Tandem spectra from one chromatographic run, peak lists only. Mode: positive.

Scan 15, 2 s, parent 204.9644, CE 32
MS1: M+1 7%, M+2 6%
m/e | Abund (%)
84.9600 | 18
98.9744 | 13
109.1402 | 11
112.1128 | 14
118.9415 | 10
136.1222 | 10
149.0247 | 36
172.9864 | 24
174.9563 | 48
186.9284 | 31
190.9964 | 100
192.9642 | 97

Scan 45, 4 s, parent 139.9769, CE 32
m/e | Abund (%)
74.0965 | 100
80.9953 | 2
94.0647 | 4
96.0783 | 22
112.0372 | 2
114.0892 | 17
116.9651 | 3
129.9865 | 3
130.9805 | 8

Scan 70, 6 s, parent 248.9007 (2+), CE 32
m/e | Abund (%)
63.9738 | 10
84.9596 | 46
140.9088 | 11
156.8916 | 12
174.8990 | 64
190.9506 | 14
192.9119 | 45
208.9567 | 43
220.9063 | 17
230.8969 | 16
234.9524 | 100
237.9061 | 10
248.8991 | 71
266.9112 | 12

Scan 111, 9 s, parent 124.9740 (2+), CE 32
m/e | Abund (%)
80.0499 | 21
82.0657 | 25
88.9529 | 41
89.9407 | 27
92.9002 | 22
97.0080 | 24
97.0288 | 53
97.0406 | 23
107.9512 | 20
108.0447 | 29
111.0239 | 64
115.9690 | 22
124.9741 | 100
133.9800 | 42

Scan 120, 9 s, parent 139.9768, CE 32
m/e | Abund (%)
74.0965 | 100
93.9361 | 3
94.0649 | 3
95.0243 | 2
96.0783 | 26
112.0393 | 2
112.0752 | 4
114.0891 | 19
116.9664 | 4
130.9828 | 12

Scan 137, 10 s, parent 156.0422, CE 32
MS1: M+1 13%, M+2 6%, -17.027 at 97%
m/e | Abund (%)
74.0964 | 10
91.9400 | 9
92.9480 | 9
110.0588 | 5
110.0971 | 5
110.9760 | 4
112.0521 | 6
114.0687 | 4
114.9711 | 8
128.0687 | 10
128.9864 | 11
130.0630 | 11
143.0013 | 7
156.0421 | 100

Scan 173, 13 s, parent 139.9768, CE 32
m/e | Abund (%)
74.0965 | 100
94.0646 | 5
94.9435 | 4
96.0785 | 24
112.0382 | 3
113.0196 | 4
114.0893 | 17
116.9665 | 4
122.1039 | 3
129.9853 | 3
130.9816 | 8

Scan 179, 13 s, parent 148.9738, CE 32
m/e | Abund (%)
55.9346 | 36
71.9288 | 15
72.9367 | 20
84.9597 | 68
93.0127 | 14
97.0072 | 12
105.9349 | 100
106.9918 | 37
111.0234 | 67
121.0274 | 82
121.0644 | 15
123.9449 | 24
125.0025 | 36
139.0176 | 13

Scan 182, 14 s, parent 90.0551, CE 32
m/e | Abund (%)
57.0574 | 1
70.0652 | 4
71.9294 | 5
71.9519 | 1
72.0809 | 100
72.9372 | 34
90.0550 | 2

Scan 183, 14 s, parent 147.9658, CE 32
m/e | Abund (%)
53.9394 | 17
69.9341 | 9
84.9596 | 22
88.9528 | 10
102.0913 | 11
103.9395 | 100
106.9915 | 10
111.0228 | 25
121.0284 | 19
121.9504 | 27
125.0047 | 10
129.9466 | 16
130.0293 | 31
130.0871 | 11

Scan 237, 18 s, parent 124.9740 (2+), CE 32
m/e | Abund (%)
79.0543 | 33
88.9525 | 45
89.9397 | 27
92.9004 | 25
93.0129 | 22
97.0075 | 38
97.0285 | 47
97.0405 | 23
97.0768 | 21
108.0443 | 36
111.0233 | 83
124.9745 | 100
128.9866 | 21
133.9793 | 32

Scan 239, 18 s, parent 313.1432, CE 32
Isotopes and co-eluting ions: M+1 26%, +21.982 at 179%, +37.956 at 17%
m/e | Abund (%)
90.9977 | 9
91.0541 | 82
149.0229 | 48
254.9122 | 14
265.0213 | 12
281.0535 | 13
283.0331 | 15
299.0612 | 100

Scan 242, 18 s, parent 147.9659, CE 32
m/e | Abund (%)
53.9393 | 40
69.9345 | 14
70.9421 | 18
84.9596 | 33
87.9445 | 11
102.0907 | 16
103.9396 | 100
111.0229 | 32
119.9453 | 12
121.9503 | 38
125.0027 | 13
129.9465 | 16
130.0286 | 26
130.0870 | 15

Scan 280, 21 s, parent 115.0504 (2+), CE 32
m/e | Abund (%)
55.0184 | 49
59.0495 | 67
69.0340 | 32
69.0702 | 91
70.0658 | 52
84.0449 | 31
87.0440 | 100
87.0557 | 50
87.0918 | 43
96.9378 | 78
97.0651 | 27
98.0242 | 27
115.0518 | 69
132.9592 | 41

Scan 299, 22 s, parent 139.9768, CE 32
m/e | Abund (%)
58.0652 | 2
74.0965 | 100
93.9355 | 2
94.0652 | 3
95.0237 | 3
96.0783 | 23
112.0396 | 3
114.0889 | 16
116.9667 | 3
129.9872 | 2
130.9816 | 3

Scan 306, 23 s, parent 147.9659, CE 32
m/e | Abund (%)
53.9395 | 27
69.9338 | 14
70.9418 | 13
84.9596 | 28
102.0911 | 23
103.9394 | 100
106.9928 | 14
111.0239 | 26
119.9431 | 12
121.9500 | 38
125.0039 | 14
129.9474 | 15
130.0291 | 28
130.0873 | 15

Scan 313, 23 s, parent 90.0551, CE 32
m/e | Abund (%)
70.0653 | 5
71.9294 | 6
71.9524 | 2
72.0809 | 100
72.9372 | 34
90.0560 | 1

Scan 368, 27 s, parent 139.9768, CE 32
m/e | Abund (%)
53.0000 | 2
59.9874 | 2
74.0964 | 100
93.9353 | 2
94.0648 | 4
94.9434 | 3
96.0784 | 28
112.0394 | 3
112.0749 | 3
114.0888 | 17
129.9856 | 3
130.9820 | 8

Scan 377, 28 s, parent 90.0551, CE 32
m/e | Abund (%)
70.0653 | 5
71.9293 | 6
71.9521 | 2
72.0809 | 100
72.9372 | 38
90.0556 | 2

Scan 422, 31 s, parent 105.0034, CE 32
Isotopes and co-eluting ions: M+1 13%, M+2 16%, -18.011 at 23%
m/e | Abund (%)
68.9823 | 100
69.9823 | 2
86.9927 | 55
105.0038 | 12

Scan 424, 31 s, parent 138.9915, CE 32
m/e | Abund (%)
74.0964 | 65
83.0492 | 47
84.9599 | 34
91.9402 | 100
92.9486 | 63
93.0700 | 46
95.0489 | 88
95.0858 | 49
96.0790 | 32
121.0283 | 74
121.1004 | 34

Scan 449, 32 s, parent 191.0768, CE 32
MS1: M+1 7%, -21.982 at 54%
m/e | Abund (%)
190.9929 | 1
191.0769 | 100

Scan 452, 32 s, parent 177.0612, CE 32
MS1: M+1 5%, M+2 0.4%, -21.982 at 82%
m/e | Abund (%)
90.9766 | 2
177.0612 | 100

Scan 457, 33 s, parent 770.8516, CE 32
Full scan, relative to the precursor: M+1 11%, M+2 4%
m/e | Abund (%)
90.9768 | 40
158.9643 | 44
226.9516 | 100
226.9927 | 2
294.9389 | 5
362.9265 | 27
430.9142 | 15
498.9042 | 1

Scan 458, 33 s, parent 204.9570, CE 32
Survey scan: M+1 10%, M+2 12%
m/e | Abund (%)
90.9768 | 100
112.1120 | 2
113.1158 | 5
128.0694 | 2
129.1398 | 3
130.1432 | 9
146.0817 | 1

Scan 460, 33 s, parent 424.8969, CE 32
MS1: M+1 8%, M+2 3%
m/e | Abund (%)
90.9767 | 94
106.9505 | 2
158.9635 | 3
220.9346 | 100
226.9501 | 1
288.9218 | 72

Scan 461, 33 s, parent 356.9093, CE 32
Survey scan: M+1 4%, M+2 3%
m/e | Abund (%)
75.9030 | 1
90.9767 | 94
106.9502 | 1
154.8108 | 1
179.0342 | 2
220.9345 | 100
288.9218 | 50
288.9965 | 2

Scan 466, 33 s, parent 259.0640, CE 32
m/e | Abund (%)
122.9246 | 27
191.0767 | 100

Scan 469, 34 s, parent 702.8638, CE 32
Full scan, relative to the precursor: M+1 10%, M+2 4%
m/e | Abund (%)
90.9767 | 42
158.9642 | 43
158.9859 | 1
226.9515 | 100
226.9931 | 2
294.9390 | 7
362.9262 | 24
430.9136 | 9

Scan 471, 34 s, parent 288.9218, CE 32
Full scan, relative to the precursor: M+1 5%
m/e | Abund (%)
90.9767 | 100
220.9344 | 53
288.9246 | 1

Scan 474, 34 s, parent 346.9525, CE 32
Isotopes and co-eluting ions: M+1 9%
m/e | Abund (%)
90.9768 | 100
142.9901 | 2
158.9340 | 2
158.9643 | 64
158.9949 | 2
210.9796 | 4
226.9520 | 23
302.8098 | 1
310.2526 | 1
323.9571 | 1

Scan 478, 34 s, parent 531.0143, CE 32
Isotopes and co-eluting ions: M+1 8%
m/e | Abund (%)
122.9245 | 4
191.0768 | 100
242.9258 | 2
258.8996 | 2
259.0643 | 6
327.0517 | 26

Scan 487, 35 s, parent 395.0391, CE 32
m/e | Abund (%)
106.9510 | 4
122.9247 | 45
174.9386 | 2
174.9840 | 1
190.9115 | 5
191.0768 | 100
258.8985 | 1
259.0640 | 5
327.0528 | 6

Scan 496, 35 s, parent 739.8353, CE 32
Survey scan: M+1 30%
m/e | Abund (%)
80.9480 | 53
90.9768 | 78
96.9218 | 16
106.9509 | 21
158.9644 | 62
174.9382 | 11
191.0762 | 12
206.8956 | 15
216.9229 | 94
218.9205 | 12
226.9514 | 100
232.8969 | 16
242.9260 | 30
352.8965 | 18

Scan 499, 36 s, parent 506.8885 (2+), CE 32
m/e | Abund (%)
80.9480 | 23
90.9765 | 12
98.9190 | 78
106.9508 | 18
174.9373 | 11
177.0618 | 23
196.8669 | 10
206.8951 | 9
216.9248 | 11
226.9499 | 13
234.8939 | 100
242.9255 | 33
244.9272 | 8
254.8232 | 9

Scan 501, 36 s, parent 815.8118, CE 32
m/e | Abund (%)
80.9479 | 63
82.9450 | 26
90.9767 | 100
96.9218 | 41
98.9194 | 12
120.0039 | 13
158.9640 | 68
206.8933 | 23
208.8901 | 14
216.9230 | 74
218.9194 | 35
226.9514 | 72
232.8980 | 22
256.8220 | 12

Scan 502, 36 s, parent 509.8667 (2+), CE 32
m/e | Abund (%)
80.9479 | 100
82.9451 | 42
90.9767 | 59
120.0034 | 71
158.9646 | 37
198.8620 | 33
200.0410 | 93
206.8935 | 39
208.8910 | 37
216.9222 | 64
218.9190 | 29
226.9524 | 31
256.8199 | 31
266.8513 | 23

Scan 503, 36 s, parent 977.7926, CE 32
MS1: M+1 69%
m/e | Abund (%)
80.9479 | 71
82.9450 | 28
90.9767 | 100
96.9220 | 38
112.8957 | 15
120.0026 | 18
158.9643 | 73
200.0411 | 15
206.8922 | 18
208.8897 | 17
216.9228 | 80
218.9198 | 31
226.9512 | 79
256.8222 | 15

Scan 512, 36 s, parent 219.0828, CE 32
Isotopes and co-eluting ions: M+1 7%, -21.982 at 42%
m/e | Abund (%)
82.9450 | 63
159.0509 | 59
177.0601 | 25
219.0830 | 100

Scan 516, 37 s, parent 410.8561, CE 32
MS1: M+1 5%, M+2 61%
m/e | Abund (%)
90.0274 | 20
177.0258 | 100
177.0585 | 28
281.1117 | 21

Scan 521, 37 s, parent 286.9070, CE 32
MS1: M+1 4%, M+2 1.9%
m/e | Abund (%)
51.3412 | 54
52.1894 | 61
66.4473 | 48
84.1538 | 61
112.8958 | 100
124.4401 | 52
131.5289 | 58
169.9875 | 80
189.4583 | 57

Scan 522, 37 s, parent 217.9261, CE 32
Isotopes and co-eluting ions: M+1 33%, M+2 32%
m/e | Abund (%)
80.9477 | 45
82.9447 | 24
90.9764 | 21
97.0348 | 11
150.0142 | 100

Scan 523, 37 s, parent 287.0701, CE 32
m/e | Abund (%)
86.0579 | 15
112.8962 | 31
133.1443 | 19
169.9865 | 100

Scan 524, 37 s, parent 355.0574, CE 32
m/e | Abund (%)
80.9476 | 50
120.0030 | 49
138.9056 | 20
177.0244 | 100

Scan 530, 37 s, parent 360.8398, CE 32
m/e | Abund (%)
104.1072 | 24
134.0191 | 3
191.0405 | 100
192.0432 | 66
193.0465 | 7
214.0081 | 5

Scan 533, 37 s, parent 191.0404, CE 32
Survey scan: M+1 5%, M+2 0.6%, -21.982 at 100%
m/e | Abund (%)
62.9823 | 1
67.1724 | 1
135.5532 | 1
173.0294 | 14
191.0405 | 100

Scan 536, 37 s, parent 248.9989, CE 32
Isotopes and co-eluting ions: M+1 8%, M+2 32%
m/e | Abund (%)
76.0037 | 2
90.0055 | 3
173.0294 | 4
191.0405 | 100
191.0801 | 4

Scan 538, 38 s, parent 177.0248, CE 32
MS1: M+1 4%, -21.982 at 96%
m/e | Abund (%)
159.0141 | 22
159.9993 | 39
177.0256 | 100

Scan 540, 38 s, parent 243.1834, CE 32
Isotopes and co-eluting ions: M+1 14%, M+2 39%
m/e | Abund (%)
104.1071 | 100
104.1325 | 1

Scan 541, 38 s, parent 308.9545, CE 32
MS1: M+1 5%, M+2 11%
m/e | Abund (%)
55.2701 | 26
71.2959 | 26
77.3429 | 25
84.0807 | 41
98.5826 | 25
191.0409 | 100

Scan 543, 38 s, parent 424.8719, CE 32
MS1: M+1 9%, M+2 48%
m/e | Abund (%)
61.6634 | 100
110.4313 | 94
133.8018 | 94

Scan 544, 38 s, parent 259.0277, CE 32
m/e | Abund (%)
60.0812 | 3
61.0841 | 1
86.0965 | 4
87.1001 | 6
104.1071 | 64
105.1107 | 100
125.0000 | 16
126.0035 | 5
184.0735 | 6
185.0767 | 10

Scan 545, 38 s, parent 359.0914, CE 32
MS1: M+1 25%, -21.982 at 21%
m/e | Abund (%)
191.0405 | 100
292.9215 | 3
302.7953 | 4
359.0880 | 10

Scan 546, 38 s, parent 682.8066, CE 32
m/e | Abund (%)
104.1065 | 100
133.7592 | 38
280.0881 | 75

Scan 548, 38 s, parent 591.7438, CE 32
m/e | Abund (%)
104.1072 | 87
280.0945 | 100
434.0695 | 42
498.7290 | 38

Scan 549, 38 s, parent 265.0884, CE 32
m/e | Abund (%)
94.9763 | 4
98.9755 | 84
104.1072 | 100
116.9863 | 16
144.9812 | 70
158.9969 | 92
162.9920 | 21
177.0076 | 20
205.0023 | 28
205.0425 | 6
206.0491 | 10
219.0160 | 6
223.0120 | 8

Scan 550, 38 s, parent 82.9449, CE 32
m/e | Abund (%)
55.0184 | 42
55.0549 | 100
56.0498 | 44
72.8994 | 21

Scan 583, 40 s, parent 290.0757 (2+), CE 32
m/e | Abund (%)
73.0283 | 8
85.0285 | 8
146.0228 | 9
152.0227 | 11
155.0284 | 8
158.9963 | 14
161.0284 | 12
170.0344 | 9
182.0339 | 17
191.0390 | 75
191.5409 | 7
200.0443 | 100
200.5458 | 13
219.0186 | 7

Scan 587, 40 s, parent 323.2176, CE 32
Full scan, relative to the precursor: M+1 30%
m/e | Abund (%)
78.7468 | 13
142.9381 | 100
203.0515 | 39

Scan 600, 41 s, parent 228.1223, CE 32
m/e | Abund (%)
114.0664 | 100
115.0703 | 82
183.9117 | 12
193.9812 | 9
210.9910 | 18
211.9915 | 24

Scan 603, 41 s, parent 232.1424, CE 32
m/e | Abund (%)
57.8382 | 13
118.0862 | 100
119.0904 | 88

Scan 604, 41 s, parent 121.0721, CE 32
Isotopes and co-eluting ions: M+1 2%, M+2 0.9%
m/e | Abund (%)
61.0400 | 100
83.1687 | 19

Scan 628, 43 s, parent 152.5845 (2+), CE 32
m/e | Abund (%)
61.0399 | 21
69.0337 | 21
69.0701 | 18
89.9399 | 13
93.0701 | 24
95.0856 | 35
97.0649 | 100
107.0493 | 31
107.0856 | 40
107.9502 | 9
109.1014 | 44
110.0596 | 12
135.1169 | 60
175.1193 | 9

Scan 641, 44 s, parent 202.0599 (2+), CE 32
m/e | Abund (%)
88.0885 | 18
89.4560 | 18
91.9326 | 20
104.9632 | 22
120.0130 | 35
126.0265 | 23
131.0017 | 25
147.0319 | 79
156.0364 | 100
183.9125 | 39
183.9454 | 22
185.0559 | 38
191.0229 | 23

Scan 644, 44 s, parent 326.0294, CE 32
m/e | Abund (%)
70.0652 | 21
87.0264 | 23
116.0715 | 33
138.0529 | 29
205.9882 | 100

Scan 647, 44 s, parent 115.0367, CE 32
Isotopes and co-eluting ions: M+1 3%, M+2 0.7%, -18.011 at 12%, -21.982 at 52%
m/e | Abund (%)
70.0652 | 100

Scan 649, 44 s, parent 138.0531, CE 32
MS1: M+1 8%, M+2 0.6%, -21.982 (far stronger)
m/e | Abund (%)
56.0395 | 2
94.0652 | 3
96.0436 | 2
138.0550 | 100

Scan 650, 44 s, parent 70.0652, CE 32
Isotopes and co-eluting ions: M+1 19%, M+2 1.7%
m/e | Abund (%)
68.0497 | 2
70.0652 | 100

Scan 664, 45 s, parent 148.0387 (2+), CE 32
m/e | Abund (%)
57.0338 | 14
69.0335 | 24
84.0149 | 15
84.0444 | 90
84.0809 | 27
85.0648 | 100
102.0552 | 47
102.0915 | 88
111.0211 | 19
130.0497 | 36
130.0866 | 13
131.0018 | 49
148.0378 | 33
191.0226 | 14

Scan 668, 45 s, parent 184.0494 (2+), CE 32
m/e | Abund (%)
57.0338 | 59
69.0337 | 76
98.9754 | 23
111.0207 | 19
138.0258 | 24
153.0310 | 30
162.0364 | 21
166.0387 | 30
175.0442 | 45
184.0490 | 62
203.0229 | 62
221.0334 | 100
239.0444 | 28
263.0438 | 55

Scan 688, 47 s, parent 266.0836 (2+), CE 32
m/e | Abund (%)
56.3515 | 9
73.0286 | 11
99.0912 | 9
118.3313 | 10
123.9813 | 13
134.9983 | 18
175.0439 | 8
184.0485 | 36
202.1070 | 15
219.9991 | 18
230.1010 | 35
238.0082 | 100
248.1138 | 70
351.2234 | 8

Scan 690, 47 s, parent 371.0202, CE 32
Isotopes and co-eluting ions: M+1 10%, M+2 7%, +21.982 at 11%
m/e | Abund (%)
80.9453 | 18
98.9557 | 13
116.9663 | 25
141.9981 | 32
153.9982 | 17
183.0248 | 15
195.0247 | 29
199.0560 | 19
249.0353 | 25
267.0455 | 36
293.0246 | 58
311.0355 | 100
337.0144 | 71
355.0258 | 68

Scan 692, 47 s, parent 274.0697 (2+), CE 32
m/e | Abund (%)
60.0447 | 13
121.0287 | 100
150.0556 | 16
151.0387 | 25
166.0506 | 14
167.0341 | 86
172.0609 | 17
179.0344 | 25
196.0615 | 22
197.0446 | 62
214.0708 | 21
215.0562 | 17
232.0806 | 19
256.0872 | 21

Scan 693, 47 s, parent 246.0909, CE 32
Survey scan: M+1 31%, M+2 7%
m/e | Abund (%)
60.0809 | 8
67.0415 | 4
70.0649 | 3
84.0804 | 5
114.0664 | 100
125.0166 | 11
132.0762 | 6
143.0273 | 27
183.9129 | 11
202.1010 | 30
213.9242 | 10
227.9370 | 7
228.1288 | 3
246.0942 | 65

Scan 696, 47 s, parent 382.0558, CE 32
m/e | Abund (%)
112.0999 | 75
302.0197 | 100
336.8026 | 26
346.0115 | 30

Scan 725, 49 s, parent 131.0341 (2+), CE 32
m/e | Abund (%)
54.9473 | 10
55.9345 | 8
70.9418 | 9
72.9371 | 6
72.9574 | 6
84.9598 | 100
86.0596 | 7
86.0965 | 11
88.0757 | 10
88.9527 | 12
102.9691 | 25
116.9472 | 8
116.9659 | 9
117.9458 | 5

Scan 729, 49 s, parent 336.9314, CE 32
m/e | Abund (%)
80.9452 | 34
98.9556 | 22
116.9664 | 56
139.9824 | 22
141.9980 | 70
153.9981 | 34
156.0133 | 20
183.0246 | 23
195.0246 | 59
199.0563 | 30
249.0355 | 38
267.0456 | 64
293.0251 | 57
311.0351 | 100

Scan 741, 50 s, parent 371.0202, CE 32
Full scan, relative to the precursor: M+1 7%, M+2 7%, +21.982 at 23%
m/e | Abund (%)
80.9453 | 17
116.9665 | 26
141.9986 | 28
153.9982 | 16
156.0136 | 13
183.0248 | 13
195.0244 | 23
199.0558 | 16
249.0352 | 27
267.0462 | 31
293.0251 | 55
311.0355 | 100
337.0144 | 72
355.0259 | 62

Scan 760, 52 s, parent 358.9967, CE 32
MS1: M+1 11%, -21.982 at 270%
m/e | Abund (%)
139.0816 | 11
163.9789 | 15
203.0313 | 11
240.8971 | 11
247.0193 | 13
263.0466 | 21
271.0178 | 18
278.8939 | 12
289.0296 | 48
315.0080 | 100
322.3098 | 10
327.1660 | 13
333.0186 | 30

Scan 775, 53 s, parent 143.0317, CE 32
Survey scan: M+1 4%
m/e | Abund (%)
69.0334 | 2
72.0810 | 1
79.0541 | 1
97.0279 | 1
97.0761 | 1
115.0871 | 1
128.9875 | 1
143.0340 | 100

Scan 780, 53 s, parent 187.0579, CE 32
m/e | Abund (%)
80.9453 | 37
98.9557 | 11
116.9663 | 30
130.9822 | 17
131.9529 | 16
144.9603 | 14
144.9975 | 33
154.9365 | 9
154.9819 | 21
159.9852 | 28
168.9253 | 13
172.9437 | 8
172.9926 | 100
187.0562 | 55

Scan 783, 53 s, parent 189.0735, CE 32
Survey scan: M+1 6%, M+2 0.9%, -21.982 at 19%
m/e | Abund (%)
70.9579 | 2
72.9375 | 3
74.9530 | 1
84.9596 | 1
90.9479 | 7
102.0547 | 2
108.9581 | 1
116.9630 | 3
118.9421 | 3
136.9532 | 2
170.9141 | 1
170.9912 | 3
174.9873 | 4
189.0735 | 100

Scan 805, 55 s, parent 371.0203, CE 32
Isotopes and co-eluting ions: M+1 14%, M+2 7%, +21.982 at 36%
m/e | Abund (%)
80.9457 | 20
116.9669 | 26
141.9986 | 30
153.9994 | 21
162.0532 | 13
183.0269 | 14
195.0255 | 28
199.0544 | 17
249.0357 | 33
267.0453 | 37
293.0233 | 62
311.0354 | 100
337.0140 | 86
355.0259 | 77

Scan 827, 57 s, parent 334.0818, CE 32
m/e | Abund (%)
60.9503 | 54
72.0801 | 66
144.0100 | 92
148.8308 | 51
218.0121 | 100

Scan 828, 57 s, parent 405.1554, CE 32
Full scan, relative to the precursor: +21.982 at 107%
m/e | Abund (%)
72.0811 | 42
117.9581 | 27
118.0871 | 45
130.0513 | 27
132.9887 | 66
144.0114 | 100
162.0507 | 91
179.0243 | 43
187.0543 | 31
212.0372 | 32
289.0826 | 60

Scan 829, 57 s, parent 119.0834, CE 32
m/e | Abund (%)
55.0546 | 4
56.0579 | 9
56.9425 | 5
72.0809 | 31
72.9372 | 2
73.0844 | 100
74.9529 | 4
90.9481 | 2
99.9270 | 1
100.9320 | 4

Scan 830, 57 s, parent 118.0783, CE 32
m/e | Abund (%)
55.0547 | 9
72.0809 | 100
73.0847 | 2

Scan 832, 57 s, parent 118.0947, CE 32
m/e | Abund (%)
55.0546 | 8
72.0809 | 100
73.0847 | 1

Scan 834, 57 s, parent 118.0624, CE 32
m/e | Abund (%)
55.0546 | 8
72.0808 | 100

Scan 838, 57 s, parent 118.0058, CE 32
m/e | Abund (%)
55.0546 | 9
72.0809 | 100

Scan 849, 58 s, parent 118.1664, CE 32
m/e | Abund (%)
55.0548 | 9
72.0809 | 100
73.0839 | 2
100.1122 | 2

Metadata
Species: Homo sapiens
MS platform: Thermo Q Exactive HF-X Orbitrap
This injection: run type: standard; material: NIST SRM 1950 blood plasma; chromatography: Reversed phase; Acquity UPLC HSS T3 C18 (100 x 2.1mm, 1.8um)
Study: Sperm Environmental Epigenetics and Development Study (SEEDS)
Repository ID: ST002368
